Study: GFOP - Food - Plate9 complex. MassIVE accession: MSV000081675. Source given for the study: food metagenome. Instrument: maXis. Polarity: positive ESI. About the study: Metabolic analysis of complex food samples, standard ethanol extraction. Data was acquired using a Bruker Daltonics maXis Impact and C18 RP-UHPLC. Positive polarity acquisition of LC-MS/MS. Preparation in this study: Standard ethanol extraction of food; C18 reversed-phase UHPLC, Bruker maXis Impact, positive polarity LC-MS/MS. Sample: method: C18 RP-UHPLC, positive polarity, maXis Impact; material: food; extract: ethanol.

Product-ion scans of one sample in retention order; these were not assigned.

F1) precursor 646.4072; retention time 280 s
89.064: 41
102.072: 15
124.086: 22
133.092: 100
144.083: 21
146.100: 10
155.106: 16
166.097: 12
177.119: 42
221.147: 14

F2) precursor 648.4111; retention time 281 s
80.058: 12
87.049: 11
89.064: 56
102.072: 27
124.085: 27
133.091: 100
146.100: 15
155.105: 15
177.119: 36
221.146: 8

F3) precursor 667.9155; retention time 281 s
89.064: 42
102.072: 9
124.085: 10
133.091: 100
144.082: 36
155.105: 10
166.096: 24
177.119: 54
188.110: 13
221.146: 21

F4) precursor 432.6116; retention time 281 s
58.047: 23
73.032: 47
80.059: 23
87.047: 10
89.064: 90
102.072: 32
124.086: 29
133.091: 100
155.105: 10
177.119: 29

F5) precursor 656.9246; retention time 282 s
89.064: 46
102.072: 14
124.086: 17
133.091: 100
144.082: 19
155.105: 18
166.095: 12
177.118: 49
221.146: 14
655.369: 15

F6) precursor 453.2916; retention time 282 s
73.032: 21
80.058: 18
87.048: 16
89.063: 89
102.071: 32
124.085: 31
133.090: 100
146.099: 14
177.117: 40
437.248: 10

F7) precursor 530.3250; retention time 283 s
73.032: 35
80.058: 17
87.047: 11
89.063: 59
102.072: 42
124.084: 30
133.090: 100
146.098: 14
155.104: 14
177.118: 26

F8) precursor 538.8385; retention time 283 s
73.031: 48
87.048: 11
89.063: 60
102.071: 12
124.085: 19
133.090: 100
144.082: 12
155.105: 11
177.117: 50
205.113: 24

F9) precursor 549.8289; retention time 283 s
73.032: 43
89.063: 59
133.090: 100
144.081: 28
166.095: 17
174.078: 20
177.117: 50
196.092: 22
205.113: 24
218.105: 17

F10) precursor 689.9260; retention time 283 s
89.063: 49
102.071: 14
124.085: 16
133.090: 100
144.082: 25
155.104: 12
166.095: 20
177.118: 57
188.108: 10
221.145: 14

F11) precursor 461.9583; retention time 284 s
58.046: 10
73.031: 31
80.057: 19
87.047: 15
89.063: 82
102.071: 41
124.084: 29
133.090: 100
146.098: 8
177.116: 32

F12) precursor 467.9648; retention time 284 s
73.031: 20
80.058: 19
89.062: 64
102.071: 32
124.084: 36
133.089: 100
144.081: 15
146.096: 14
177.118: 40
437.245: 11

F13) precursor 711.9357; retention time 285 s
89.063: 45
102.071: 8
124.084: 10
133.090: 100
144.081: 36
155.102: 11
166.094: 26
177.117: 59
188.108: 15
221.144: 19

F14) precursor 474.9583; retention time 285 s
80.058: 15
89.063: 61
102.071: 17
124.085: 19
133.089: 100
144.080: 19
166.094: 14
174.078: 14
177.118: 42
221.144: 14

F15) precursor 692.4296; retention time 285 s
80.058: 9
87.048: 12
89.063: 41
102.071: 27
124.085: 20
133.090: 100
146.099: 13
155.104: 17
177.117: 34
221.142: 8

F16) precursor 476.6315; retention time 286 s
58.046: 12
73.031: 26
80.057: 20
87.047: 14
89.062: 75
102.070: 38
124.083: 27
133.089: 100
146.097: 10
177.116: 32

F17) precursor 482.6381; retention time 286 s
73.032: 14
87.047: 13
89.062: 69
102.070: 32
124.084: 31
133.089: 100
144.079: 12
146.097: 18
177.117: 45
437.245: 11

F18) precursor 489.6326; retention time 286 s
87.047: 13
89.063: 63
102.071: 21
124.084: 23
133.089: 100
144.081: 31
146.098: 13
166.093: 16
174.076: 20
177.116: 47

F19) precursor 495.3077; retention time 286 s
89.063: 56
102.071: 17
124.084: 19
133.089: 100
144.079: 28
166.093: 14
174.076: 14
177.116: 45
221.143: 15
277.102: 14

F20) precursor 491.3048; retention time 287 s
58.046: 12
73.030: 23
80.057: 22
87.046: 14
89.062: 75
102.070: 36
124.083: 34
133.088: 100
146.097: 12
177.116: 33

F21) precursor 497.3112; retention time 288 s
73.030: 12
80.057: 17
87.046: 9
89.062: 67
102.070: 30
124.083: 34
133.089: 100
144.080: 12
146.097: 17
177.115: 43

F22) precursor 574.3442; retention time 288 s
73.030: 32
80.057: 14
87.047: 14
89.062: 46
102.071: 28
123.057: 14
124.083: 32
133.088: 100
155.099: 11
177.116: 30

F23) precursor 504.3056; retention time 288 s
89.062: 57
102.070: 21
124.083: 26
133.088: 100
144.080: 18
146.096: 11
166.094: 9
174.077: 11
177.115: 49
221.140: 10

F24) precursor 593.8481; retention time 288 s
73.030: 30
80.056: 15
89.062: 49
102.070: 33
123.058: 8
124.083: 41
133.088: 100
146.096: 15
155.102: 13
177.115: 35

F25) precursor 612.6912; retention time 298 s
89.059: 49
102.067: 23
124.079: 29
133.084: 100
144.075: 26
146.092: 14
155.097: 13
166.088: 19
177.110: 51
221.135: 16

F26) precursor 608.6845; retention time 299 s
80.053: 15
87.043: 11
89.058: 56
102.066: 36
124.078: 36
133.083: 100
146.090: 15
155.096: 12
177.108: 39
221.134: 10

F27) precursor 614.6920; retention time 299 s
89.059: 47
102.066: 27
124.078: 31
133.083: 100
144.074: 19
146.091: 15
155.096: 13
166.086: 14
177.108: 48
221.134: 11

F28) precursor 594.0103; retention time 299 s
73.028: 10
80.053: 17
87.042: 12
89.059: 65
102.066: 33
124.078: 35
133.083: 100
146.090: 15
155.096: 13
177.108: 33

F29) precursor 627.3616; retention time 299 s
89.058: 46
102.066: 24
124.078: 27
133.083: 100
144.074: 21
146.091: 18
155.096: 12
166.087: 15
177.108: 52
221.133: 14

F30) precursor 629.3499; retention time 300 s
89.058: 47
102.066: 24
124.078: 27
133.083: 100
144.074: 23
146.091: 19
155.096: 15
166.087: 15
177.108: 56
221.133: 15

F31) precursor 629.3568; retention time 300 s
89.057: 53
102.064: 23
124.076: 28
133.081: 100
144.072: 19
146.088: 17
155.094: 12
166.084: 13
177.106: 49
221.129: 12

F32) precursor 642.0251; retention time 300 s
89.057: 46
102.064: 24
124.076: 30
133.081: 100
144.071: 21
146.088: 15
155.093: 14
166.084: 15
177.105: 47
221.129: 13

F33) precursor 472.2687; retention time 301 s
73.027: 33
80.052: 15
87.041: 13
89.057: 68
102.064: 40
124.075: 31
133.081: 100
146.088: 23
177.106: 31
196.078: 11

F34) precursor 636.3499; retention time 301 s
80.052: 14
87.041: 10
89.057: 53
102.064: 33
124.076: 35
133.081: 100
146.088: 20
155.093: 16
177.105: 40
221.129: 8

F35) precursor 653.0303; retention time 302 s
80.052: 12
89.057: 52
102.064: 29
124.076: 35
133.080: 100
144.071: 12
146.088: 16
155.093: 14
177.105: 41
221.129: 10

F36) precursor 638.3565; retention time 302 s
80.052: 13
87.041: 11
89.057: 50
102.064: 34
124.076: 37
133.080: 100
146.087: 15
155.093: 13
177.105: 35
221.128: 8

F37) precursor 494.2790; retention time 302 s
73.026: 22
80.053: 19
87.041: 14
89.057: 76
102.064: 41
124.076: 38
133.080: 100
144.071: 14
146.087: 19
177.104: 40

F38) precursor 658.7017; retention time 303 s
89.056: 46
102.064: 24
124.076: 31
133.080: 100
144.071: 18
146.087: 17
155.093: 13
166.083: 14
177.104: 43
221.129: 12

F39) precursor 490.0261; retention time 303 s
58.041: 16
73.026: 27
80.052: 24
87.041: 22
89.057: 92
102.064: 46
124.076: 42
133.080: 100
146.089: 15
177.105: 39

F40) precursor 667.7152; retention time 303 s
80.053: 15
87.042: 10
89.058: 56
102.065: 33
124.078: 36
133.082: 100
146.090: 17
155.095: 16
177.107: 38
221.132: 9

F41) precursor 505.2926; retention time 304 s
73.027: 19
80.054: 16
87.042: 16
89.058: 79
102.065: 38
124.077: 42
133.082: 100
146.089: 20
155.095: 9
177.107: 48

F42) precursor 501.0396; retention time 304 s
58.043: 11
73.027: 21
80.053: 20
87.043: 15
89.058: 73
102.066: 43
124.078: 42
133.083: 100
146.090: 11
177.107: 31

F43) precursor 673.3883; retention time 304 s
89.058: 50
102.065: 27
124.077: 26
133.082: 100
144.073: 17
146.089: 18
155.097: 17
166.086: 12
177.108: 44
221.131: 16

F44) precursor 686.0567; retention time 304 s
89.058: 48
102.065: 28
124.078: 35
133.082: 100
144.073: 15
146.090: 19
155.095: 16
166.085: 13
177.107: 43
221.132: 15

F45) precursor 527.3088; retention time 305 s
73.028: 16
80.054: 19
87.043: 14
89.059: 68
102.066: 36
124.078: 40
133.083: 100
144.074: 13
146.091: 19
177.108: 42

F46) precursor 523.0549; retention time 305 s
73.028: 23
80.053: 22
87.043: 13
89.059: 76
102.066: 42
124.078: 40
133.083: 100
146.091: 16
155.097: 9
177.109: 39

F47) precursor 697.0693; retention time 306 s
80.054: 9
89.058: 42
102.066: 29
124.078: 33
133.083: 100
144.074: 10
146.090: 21
155.096: 18
177.109: 44
221.133: 9

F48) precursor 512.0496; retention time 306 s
58.043: 16
73.028: 27
80.053: 19
87.043: 14
89.059: 55
102.066: 44
124.078: 36
133.083: 100
146.090: 17
177.111: 30

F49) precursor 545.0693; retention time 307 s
73.028: 18
80.054: 21
87.043: 12
89.059: 66
102.066: 41
124.079: 40
133.084: 100
146.092: 17
155.097: 11
177.109: 38

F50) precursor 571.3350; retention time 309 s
80.054: 13
87.044: 11
89.059: 58
102.066: 36
124.079: 40
133.084: 100
144.075: 13
146.092: 20
155.097: 12
177.109: 44

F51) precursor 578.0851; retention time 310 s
73.028: 17
80.053: 20
87.043: 13
89.058: 65
102.066: 41
124.078: 42
133.083: 100
146.091: 17
155.096: 10
177.108: 35

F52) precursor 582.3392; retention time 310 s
73.028: 13
80.054: 14
89.058: 56
102.066: 40
124.078: 36
133.083: 100
144.074: 11
146.090: 18
155.096: 11
177.108: 38

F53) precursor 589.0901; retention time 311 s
73.028: 15
80.053: 19
87.043: 12
89.058: 63
102.066: 40
124.078: 45
133.083: 100
146.091: 20
155.096: 12
177.108: 40

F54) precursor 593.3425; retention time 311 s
80.053: 13
89.058: 54
102.066: 36
124.078: 34
133.083: 100
144.074: 13
146.091: 20
155.096: 13
177.108: 45
221.132: 12

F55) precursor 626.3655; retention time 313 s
80.054: 14
89.058: 59
102.066: 37
124.078: 40
133.083: 100
144.074: 13
146.091: 22
155.096: 14
177.108: 46
623.014: 17

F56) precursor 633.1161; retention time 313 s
73.028: 11
80.054: 13
89.059: 50
102.066: 35
124.078: 43
133.083: 100
146.091: 22
155.096: 15
177.108: 42
221.134: 11

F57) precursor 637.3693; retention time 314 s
80.054: 11
89.059: 52
102.066: 30
124.078: 41
133.083: 100
144.074: 14
146.091: 24
155.096: 14
177.108: 49
221.134: 13

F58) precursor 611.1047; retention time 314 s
73.028: 12
80.054: 16
89.058: 55
102.066: 42
117.016: 41
124.078: 47
133.083: 100
146.091: 25
155.096: 13
177.108: 36

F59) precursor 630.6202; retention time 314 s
73.028: 11
80.053: 18
87.043: 12
89.058: 55
102.066: 38
124.078: 45
133.083: 100
146.091: 19
155.096: 12
177.108: 37

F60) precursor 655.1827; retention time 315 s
80.060: 12
87.050: 11
89.066: 52
102.074: 36
124.089: 42
133.094: 100
146.103: 23
155.109: 14
177.123: 43
221.152: 10
